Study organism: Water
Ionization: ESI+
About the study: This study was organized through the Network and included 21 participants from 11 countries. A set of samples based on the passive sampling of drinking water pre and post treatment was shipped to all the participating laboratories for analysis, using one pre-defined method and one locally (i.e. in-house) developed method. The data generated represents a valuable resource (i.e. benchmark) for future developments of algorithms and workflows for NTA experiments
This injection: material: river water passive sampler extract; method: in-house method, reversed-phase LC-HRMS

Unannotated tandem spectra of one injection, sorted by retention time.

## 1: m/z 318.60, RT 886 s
+++ [above 30% of base peak]: 119.0579; 119.0609; 134.0567; 134.0600; 212.1152; 310.1519; 311.1540; 311.1590 | ++ [5-30%]: 131.0874; 136.0750; 147.0829; 164.0673; 164.0727; 195.0856; 195.0895; 213.1182; 292.1353; 292.1401; 292.1473; 293.1488; 311.1491; 311.1639; 311.1689; 312.1528; 312.1578; 312.1628; 315.1763; 316.1615

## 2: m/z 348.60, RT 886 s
+++ [above 30% of base peak]: 105.0680; 109.0641; 119.0839; 121.0638; 123.0787; 137.0561; 163.0726; 166.0857; 171.1168; 173.0967; 185.0930; 187.1097; 189.0890; 213.0895; 231.1019; 257.0910; 259.1322; 271.1027; 273.1151; 332.1833; 333.1564; 333.1718; 333.1769; 333.1820; 333.1871; 343.1730; 345.1811; 345.1915

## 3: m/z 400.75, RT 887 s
+++ [above 30% of base peak]: 109.0641; 137.0561; 203.0660; 255.1072; 273.1175; 273.1267; 361.0857; 373.1414; 374.1292; 375.1401; 375.1591; 375.1646; 375.1781; 375.1890; 376.2231; 376.2340; 376.2421; 377.1549; 379.1752; 382.1553; 385.2050; 386.1700; 386.2059; 387.1500; 387.2191; 388.2364; 398.1857 | ++ [5-30%]: 385.1664

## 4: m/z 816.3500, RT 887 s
+++ [above 30% of base peak]: 657.3432; 657.3648; 657.3828; 759.3068 | ++ [5-30%]: 652.4105; 653.2714; 654.2441; 656.1595; 658.3514; 658.3622; 658.3694; 658.3766; 659.2307; 671.1140; 673.3489; 673.3598; 673.3708; 681.2664; 689.3075; 759.2681; 759.2835; 759.2913; 759.3145; 759.3222; 759.3300; 775.2740; 789.4299; 789.4536

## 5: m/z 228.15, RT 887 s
+++ [above 30% of base peak]: 164.0386; 221.0714 | ++ [5-30%]: 55.0533; 56.0484; 77.0360; 79.0513; 91.0524; 93.0662; 93.0689; 105.0694; 115.0527; 117.0687; 119.0824; 121.0622; 128.0591; 129.0651; 129.0683; 131.0826; 143.0838; 145.0959; 163.0260; 163.0296; 163.0332; 165.0398; 165.0434; 165.0470; 221.0756; 221.0797

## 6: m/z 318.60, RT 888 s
+++ [above 30% of base peak]: 119.0579; 212.1172; 310.1519; 311.1565 | ++ [5-30%]: 57.0323; 94.0629; 105.0651; 105.0694; 134.0584; 136.0734; 149.0680; 150.0741; 150.0827; 164.0655; 164.0709; 168.0418; 168.0473; 213.1203; 292.1402; 292.1474; 293.1464; 310.1371; 311.1664; 312.1578; 312.1628; 316.1066; 316.1116; 316.1166

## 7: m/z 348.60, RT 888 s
+++ [above 30% of base peak]: 109.0626; 119.0854; 121.0638; 135.0795; 137.0577; 145.0993; 147.0795; 173.0949; 187.0751; 187.1097; 189.0890; 225.1226; 332.1680; 332.1859; 333.1564; 333.1615; 333.1667; 333.1769; 333.1820; 333.1923; 334.1719; 334.1822; 336.1793; 342.1699; 343.1678; 345.1707; 345.1785; 345.1863

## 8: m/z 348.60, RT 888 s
+++ [above 30% of base peak]: 105.0694; 109.0611; 121.0607; 121.0638; 123.0787; 137.0545; 147.0778; 159.0798; 163.0726; 163.0762; 183.1139; 189.0871; 211.1084; 225.1227; 227.1049; 305.1066; 329.1455; 333.1693; 333.1770; 333.1898; 334.1668; 337.1711; 340.1913; 343.1653; 345.1812; 345.1864; 345.1942; 346.1913

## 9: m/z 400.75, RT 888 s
+++ [above 30% of base peak]: 273.1222; 372.1875; 378.1808; 379.1288; 379.1397 | ++ [5-30%]: 149.0920; 274.1207; 372.2038; 373.1632; 373.1686; 373.1822; 373.2066; 374.1700; 374.1863; 377.1850; 379.1507; 383.1551; 384.1808; 385.2133; 387.1832; 387.1971; 388.2115; 389.1554; 390.1586; 391.1797; 391.1964; 394.1508; 398.1746

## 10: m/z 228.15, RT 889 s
+++ [above 30% of base peak]: 164.0386; 221.0735 | ++ [5-30%]: 77.0372; 91.0538; 93.0676; 105.0651; 105.0680; 119.0839; 131.0569; 131.0601; 163.0296; 165.0471; 165.0507 | + [below 5%]: 79.0513; 117.0703; 121.0623; 128.0591; 129.0667; 143.0838; 170.1028

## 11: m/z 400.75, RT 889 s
+++ [above 30% of base peak]: 173.0912; 273.1245; 329.1353; 373.1415; 373.1686; 373.1741; 374.1891; 375.1456; 376.1687; 376.1932; 377.1550; 377.1659; 377.2041; 379.1288; 379.1397; 379.1452; 379.1698; 380.2094; 382.1691; 383.1496; 384.1808; 384.1890; 386.1590; 387.1473; 390.1974; 391.1742; 392.1911; 395.2051

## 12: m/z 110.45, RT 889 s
+++ [above 30% of base peak]: 55.9328; 58.0642; 59.0720; 72.9358; 81.9356 | ++ [5-30%]: 51.0216; 53.0377; 55.0533; 55.0554; 56.9411; 57.9349; 59.9286; 60.9852; 62.9279; 65.0378; 67.0527; 67.9338; 70.0632; 71.9286; 77.0372; 79.0526; 80.0480; 91.0524; 105.0665 | + [below 5%]: 53.9382; 53.9403; 60.9874; 67.9315

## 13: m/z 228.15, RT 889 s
+++ [above 30% of base peak]: 164.0403; 221.0735 | ++ [5-30%]: 91.0524; 105.0651; 105.0680; 119.0839; 129.0683; 131.0584; 163.0296; 165.0434; 165.0470; 170.0991; 170.1028 | + [below 5%]: 93.0675; 106.0618; 108.0431; 115.0527; 128.0607; 143.0854; 166.0351; 198.0775; 222.0744

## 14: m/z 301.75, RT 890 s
+++ [above 30% of base peak]: 119.0594; 134.0584; 134.0616; 212.1172; 292.1425 | ++ [5-30%]: 93.0581; 94.0643; 94.0670; 105.0680; 121.0607; 132.0778; 156.0820; 161.0976; 169.0972; 174.0882; 174.0919; 192.0970; 195.0876; 195.0915; 199.1103; 213.1203; 213.1264; 254.1238; 292.1329; 292.1473; 292.1521; 292.1569; 293.1488

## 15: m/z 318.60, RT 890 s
+++ [above 30% of base peak]: 119.0579; 212.1151; 212.1192; 310.1519; 310.1568; 311.1565 | ++ [5-30%]: 57.0312; 57.0333; 57.0354; 59.0483; 105.0694; 133.0832; 134.0551; 134.0584; 134.0616; 136.0717; 136.0766; 149.0697; 150.0741; 168.0455; 195.0915; 213.1203; 292.1353; 292.1401; 292.1449; 310.1420; 311.1516; 311.1615

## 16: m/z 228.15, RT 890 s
+++ [above 30% of base peak]: 164.0385; 221.0735 | ++ [5-30%]: 91.0524; 105.0680; 108.0416; 115.0511; 119.0824; 131.0568; 131.0600; 163.0314; 165.0434; 165.0488; 170.1009; 198.0755; 198.0815 | + [below 5%]: 77.0360; 79.0526; 93.0675; 129.0683; 142.0729; 145.0638; 147.0778; 222.0744

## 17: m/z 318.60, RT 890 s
+++ [above 30% of base peak]: 57.0322; 119.0579; 212.1151; 212.1192; 310.1544; 311.1540 | ++ [5-30%]: 59.0472; 75.0418; 94.0643; 105.0651; 105.0694; 115.0722; 134.0584; 134.0632; 150.0759; 168.0473; 195.0895; 213.1162; 213.1223; 213.1264; 254.1193; 292.1377; 292.1425; 292.1473; 293.1464; 310.1321; 311.1639; 311.1714

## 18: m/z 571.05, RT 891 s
+++ [above 30% of base peak]: 133.0865; 497.1781; 516.1471; 516.1790; 519.1944; 523.2553; 525.1839; 529.1907; 530.2570; 531.2078; 531.2305; 531.2499; 533.2029; 536.1667; 537.2107; 537.2302; 537.2465; 537.2856; 539.2040; 539.2268; 541.1846; 544.2164; 546.2193; 547.2139; 551.2410; 552.2270; 555.2002; 565.2852

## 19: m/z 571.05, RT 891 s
+++ [above 30% of base peak]: 89.0581; 103.0359; 103.0387; 133.0832; 512.1997; 514.1970; 519.1944; 519.2007; 520.2217; 521.1636; 522.1865; 523.2393; 525.1903; 527.2256; 530.1955; 532.2178; 537.2237; 539.2203; 542.1975; 543.2114; 550.2098; 553.2072; 553.2568; 557.2166; 561.2203; 561.2902; 561.3101; 565.2285

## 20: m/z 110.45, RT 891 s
+++ [above 30% of base peak]: 55.9339; 57.9338; 58.0642; 72.9358; 81.9356 | ++ [5-30%]: 51.0216; 53.0377; 53.9382; 55.0523; 56.9411; 59.0709; 59.9297; 60.9852; 62.9279; 65.0378; 67.0515; 70.0632; 71.9274; 77.0372; 79.0513; 80.0468; 91.0538; 105.0680 | + [below 5%]: 67.9338; 71.9321; 79.9400; 81.0687

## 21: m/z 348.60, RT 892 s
+++ [above 30% of base peak]: 345.1889 | ++ [5-30%]: 105.0680; 109.0611; 119.0839; 121.0638; 123.0755; 123.0786; 133.0978; 135.0778; 151.0750; 161.0940; 187.1096; 211.1063; 227.1070; 247.0987; 331.2245; 340.1498; 340.1602; 340.1653; 343.1573; 343.1626; 343.1678; 343.1730; 343.1782; 345.1654; 346.1755; 346.1833; 346.1938

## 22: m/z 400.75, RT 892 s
+++ [above 30% of base peak]: 121.0638; 271.1003; 273.1174; 273.1244; 273.1290; 363.1642; 372.1712; 373.1306; 375.1319; 375.1618; 375.1781; 375.1890; 376.1631; 377.1413; 378.1507; 379.1396; 379.1588; 379.1806; 380.1545; 382.1772; 387.1500; 388.1423; 388.2114; 389.1746; 389.1885; 391.1657; 391.1824; 392.1492

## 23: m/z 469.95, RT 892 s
+++ [above 30% of base peak]: 89.0594; 113.0571; 133.0816; 133.0848; 177.1075; 439.2507; 439.2566; 445.2647; 445.2736 | ++ [5-30%]: 87.0425; 88.0184; 177.1112; 435.2055; 436.2136; 438.1598; 439.2360; 439.2684; 440.2222; 440.2517; 443.1757; 444.1693; 445.2292; 446.2547; 446.2607; 446.2695; 446.2784; 458.2144; 459.1886

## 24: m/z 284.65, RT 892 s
+++ [above 30% of base peak]: 132.0649; 133.0735; 169.0479; 204.0193; 206.0154 | ++ [5-30%]: 131.0584; 134.0730; 134.0779; 160.0587; 160.0622; 168.0418; 170.0387; 170.0424; 170.0497; 171.0471; 203.0139; 205.0212; 207.0202; 208.0132; 268.1336 | + [below 5%]: 105.0694; 159.0797; 160.0533; 269.1276; 270.1235; 270.1304

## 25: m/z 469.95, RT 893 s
+++ [above 30% of base peak]: 89.0581; 89.0620; 113.0586; 133.0832; 133.0865; 177.1075; 177.1112; 435.1382; 435.1617; 438.1745; 439.2302; 439.2419; 439.2478; 439.2596; 440.1722; 445.2500; 445.2648; 445.2707; 445.2796; 445.2855; 446.2696; 453.1707; 453.3321; 453.3381; 453.3441; 453.3500; 459.1526; 461.2125

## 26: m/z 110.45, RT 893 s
+++ [above 30% of base peak]: 55.9339; 58.0642; 72.9358; 81.9369 | ++ [5-30%]: 51.0216; 53.0367; 53.9372; 55.0533; 56.9401; 56.9422; 57.9338; 59.0720; 59.9275; 59.9297; 60.9863; 62.9267; 65.0378; 70.0655; 71.9274; 71.9298; 77.0372; 79.0526; 79.0551; 79.9400; 80.0480; 91.0511; 91.0538; 91.0565

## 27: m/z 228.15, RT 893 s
+++ [above 30% of base peak]: 55.0523; 77.0372; 79.0538; 91.0538; 93.0662; 93.0689; 105.0680; 107.0473; 115.0527; 117.0672; 119.0824; 121.0607; 128.0607; 129.0667; 131.0826; 132.0632; 133.0654; 133.0735; 135.0795; 142.0696; 142.0729; 143.0821; 145.0993; 164.0386; 168.0418; 169.0479; 198.0775; 221.0735

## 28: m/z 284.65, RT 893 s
+++ [above 30% of base peak]: 132.0649; 133.0735; 169.0497; 204.0193; 206.0175 | ++ [5-30%]: 168.0418; 170.0369; 170.0405; 171.0452; 203.0139; 205.0192; 208.0132; 268.1336; 270.1281 | + [below 5%]: 134.0762; 134.0795; 170.0442; 203.0079; 268.1267

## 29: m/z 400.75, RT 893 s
+++ [above 30% of base peak]: 273.1198; 273.1267; 374.1401; 379.1288; 379.1397; 379.1479; 380.1874; 382.1636; 383.1660 | ++ [5-30%]: 123.0787; 211.1083; 263.0567; 274.1369; 321.1033; 375.1482; 375.1890; 377.1686; 378.1644; 379.1670; 380.1545; 381.1488; 387.1445; 388.1811; 389.1553; 390.1918; 395.1408; 397.1750; 399.1808

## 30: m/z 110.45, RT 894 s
+++ [above 30% of base peak]: 55.9339; 58.0642; 72.9358; 81.9368 | ++ [5-30%]: 51.0216; 51.0236; 53.0377; 53.9392; 55.0533; 56.9411; 57.9338; 59.0709; 59.0731; 59.9297; 60.9852; 62.9279; 65.0367; 67.9338; 71.9286; 77.0372; 79.0526; 80.0493; 91.0511; 91.0538; 105.0565 | + [below 5%]: 67.0538; 70.0655; 79.9400

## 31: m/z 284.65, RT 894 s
+++ [above 30% of base peak]: 132.0665; 133.0735; 169.0497; 204.0193; 206.0174 | ++ [5-30%]: 168.0436; 171.0470; 205.0172; 205.0212; 208.0131; 268.1335 | + [below 5%]: 134.0779; 170.0387; 170.0423; 170.0478; 203.0119; 207.0181; 270.1304

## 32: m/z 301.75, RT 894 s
+++ [above 30% of base peak]: 150.0741; 174.0770; 192.0873; 212.1151; 284.1829; 284.1877 | ++ [5-30%]: 119.0579; 134.0583; 175.0583; 175.0620; 175.0694; 175.0787; 175.0824; 178.0803; 178.0841; 178.0878; 193.0887; 195.0895; 196.0928; 196.0968; 200.0920; 201.0982; 255.0937; 255.0982; 284.1735; 292.1401; 292.1497; 299.0869

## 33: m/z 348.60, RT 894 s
+++ [above 30% of base peak]: 345.1862 | ++ [5-30%]: 105.0694; 123.0786; 135.0811; 138.1298; 143.0804; 173.0967; 185.0987; 187.1116; 211.1124; 227.1091; 271.0842; 312.1578; 333.1564; 339.1537; 340.1446; 340.1550; 340.1628; 341.1500; 343.1548; 343.1730; 343.1860; 344.1776; 345.1680; 345.2045; 346.1886; 346.1938; 346.2095

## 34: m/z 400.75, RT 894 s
+++ [above 30% of base peak]: 273.1198; 379.1314; 379.1369; 379.1424; 386.1865 | ++ [5-30%]: 121.0607; 135.0795; 161.0940; 211.1083; 263.0612; 274.1253; 363.1668; 373.1902; 374.2079; 374.2351; 375.1700; 375.1835; 377.1658; 378.1725; 379.1232; 380.1463; 380.1545; 385.1636; 385.1774; 388.1589; 396.1852; 397.1750; 397.1862

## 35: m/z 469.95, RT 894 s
+++ [above 30% of base peak]: 133.0865; 451.2450; 453.3440; 453.3530; 454.3399; 454.3459 | ++ [5-30%]: 89.0607; 113.0556; 113.0586; 133.0816; 435.1675; 435.3286; 435.3344; 436.2078; 436.9557; 440.1810; 440.1987; 442.1626; 444.1989; 445.2647; 448.1667; 451.2331; 451.2391; 451.2540; 453.3201; 456.1942; 459.1736; 466.1855

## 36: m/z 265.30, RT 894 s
+++ [above 30% of base peak]: 132.0648; 133.0719; 169.0515; 204.0193; 206.0174 | ++ [5-30%]: 58.0642; 134.0779; 168.0418; 170.0368; 170.0423; 170.0497; 171.0452; 205.0192; 205.0232; 207.0201; 208.0091; 208.0152 | + [below 5%]: 131.0568; 131.0616; 134.0811; 159.0797; 170.0533; 207.0161

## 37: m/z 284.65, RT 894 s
+++ [above 30% of base peak]: 133.0735; 169.0497; 204.0193; 206.0154 | ++ [5-30%]: 132.0665; 168.0436; 171.0470; 205.0212; 208.0131; 268.1289; 268.1335 | + [below 5%]: 170.0405; 203.0119

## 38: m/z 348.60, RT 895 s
+++ [above 30% of base peak]: 345.1810; 345.1889 | ++ [5-30%]: 105.0680; 109.0640; 119.0824; 121.0622; 135.0795; 138.1215; 138.1265; 147.0778; 157.0992; 213.0875; 227.1070; 271.0957; 333.1768; 337.1658; 340.1498; 340.1602; 343.1548; 343.1652; 343.1703; 343.1756; 345.1576; 345.1628; 345.1706; 346.1233; 346.1860; 346.1990

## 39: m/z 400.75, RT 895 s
+++ [above 30% of base peak]: 273.1174; 273.1221; 379.1342; 379.1396; 379.1506 | ++ [5-30%]: 109.0626; 255.1072; 273.1360; 274.1253; 274.1299; 291.0829; 363.1615; 363.1668; 373.1306; 376.1332; 377.1249; 377.1549; 379.1588; 380.1326; 383.1659; 384.2192; 385.1306; 385.1636; 387.1610; 388.1755; 388.1865; 389.1802; 390.2167

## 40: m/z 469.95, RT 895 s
+++ [above 30% of base peak]: 133.0832; 453.3380; 453.3470; 453.3559 | ++ [5-30%]: 89.0581; 113.0586; 210.1487; 435.3227; 435.3286; 439.2537; 440.2075; 442.1891; 442.2127; 444.2166; 446.2102; 447.1805; 451.2421; 451.2510; 454.1754; 454.2053; 454.3399; 454.3459; 455.1333; 456.1971; 459.2036; 464.1840; 466.1976; 468.2003

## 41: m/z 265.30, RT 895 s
+++ [above 30% of base peak]: 58.0642; 132.0664; 133.0735; 169.0497; 204.0193; 206.0154 | ++ [5-30%]: 134.0778; 168.0418; 170.0405; 170.0496; 171.0470; 205.0231; 208.0131 | + [below 5%]: 131.0584; 131.0616; 134.0730; 152.0238; 205.0272; 207.0201

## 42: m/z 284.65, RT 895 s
+++ [above 30% of base peak]: 133.0735; 169.0497; 204.0193; 206.0154 | ++ [5-30%]: 132.0664; 168.0418; 170.0405; 171.0470; 205.0191; 208.0131; 268.1312

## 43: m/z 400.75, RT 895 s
+++ [above 30% of base peak]: 273.1243; 379.1396 | ++ [5-30%]: 89.0580; 109.0626; 135.0811; 147.0778; 255.1049; 273.1382; 274.1206; 274.1252; 375.1726; 375.1916; 377.1112; 377.1276; 379.1231; 379.1286; 379.1478; 379.1559; 379.1669; 380.1435; 383.1494; 383.1604; 388.1782; 390.1972; 395.1602; 397.1637; 398.1856; 398.1996

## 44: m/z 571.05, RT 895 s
+++ [above 30% of base peak]: 89.0580; 133.0848; 177.1093 | ++ [5-30%]: 89.0607; 89.0633; 131.0680; 134.0843; 134.0892; 175.0935; 219.1198; 221.1319; 221.1381; 265.1602; 309.1908; 519.2103; 526.2074; 535.1625; 541.1812; 547.1744; 547.1940; 550.2162; 553.1477; 555.2000; 567.2462

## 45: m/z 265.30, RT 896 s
+++ [above 30% of base peak]: 58.0642 | ++ [5-30%]: 132.0664; 133.0719; 169.0497; 204.0193; 206.0174 | + [below 5%]: 168.0418

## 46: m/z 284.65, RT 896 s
+++ [above 30% of base peak]: 133.0735; 169.0497; 204.0193; 206.0174 | ++ [5-30%]: 132.0648; 168.0436; 170.0386; 171.0452; 203.0119; 205.0211; 208.0131; 208.0171; 268.1312 | + [below 5%]: 167.0369; 170.0441; 203.0159; 207.0181; 270.1303

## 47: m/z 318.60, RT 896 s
+++ [above 30% of base peak]: 212.1151; 310.1543 | ++ [5-30%]: 89.0567; 94.0629; 119.0578; 127.0712; 134.0583; 134.0648; 164.0709; 174.0900; 195.0875; 195.0914; 195.0954; 213.1161; 213.1202; 250.1335; 292.1401; 292.1472; 292.1521; 293.1415; 293.1487; 311.1540; 311.1589; 311.1713; 315.1512; 315.1562; 315.1612; 316.1889

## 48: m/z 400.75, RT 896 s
+++ [above 30% of base peak]: 89.0580; 151.0767; 177.0888; 200.0682; 273.1127; 273.1197; 273.1243; 379.1341; 379.1396; 379.1614; 388.1643; 388.1726; 388.1809 | ++ [5-30%]: 109.0626; 133.0848; 147.0760; 161.0904; 175.0731; 255.1071; 273.1058; 377.1466; 379.1478; 381.1377; 382.1635; 383.1631; 386.1892; 387.1443; 391.1378

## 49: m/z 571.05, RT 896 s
+++ [above 30% of base peak]: 89.0580; 133.0832; 133.0864; 177.1056; 177.1112 | ++ [5-30%]: 131.0680; 175.0935; 177.1168; 221.1339; 221.1381; 265.1602; 265.1670; 515.1874; 516.2044; 524.2415; 527.2126; 529.2519; 530.1695; 530.2083; 532.1724; 533.2060; 539.1908; 546.1995; 547.2630; 555.2596

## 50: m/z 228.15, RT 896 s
+++ [above 30% of base peak]: 55.0533; 58.0642; 79.0526; 91.0524; 93.0689; 105.0680; 107.0487; 107.0836; 115.0511; 117.0687; 119.0824; 119.0854; 128.0607; 129.0667; 129.0699; 131.0841; 132.0665; 133.0719; 133.0751; 142.0746; 143.0821; 144.0409; 145.1010; 147.0795; 155.0821; 159.0762; 168.0400; 169.0479

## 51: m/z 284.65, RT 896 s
+++ [above 30% of base peak]: 132.0648; 133.0719; 169.0479; 204.0173; 206.0154 | ++ [5-30%]: 121.0622; 134.0779; 149.0937; 160.0586; 168.0400; 168.0436; 170.0387; 171.0434; 171.0470; 203.0139; 205.0172; 205.0212; 208.0151; 268.1312; 268.1358 | + [below 5%]: 170.0423; 170.0515; 205.0272; 270.1281
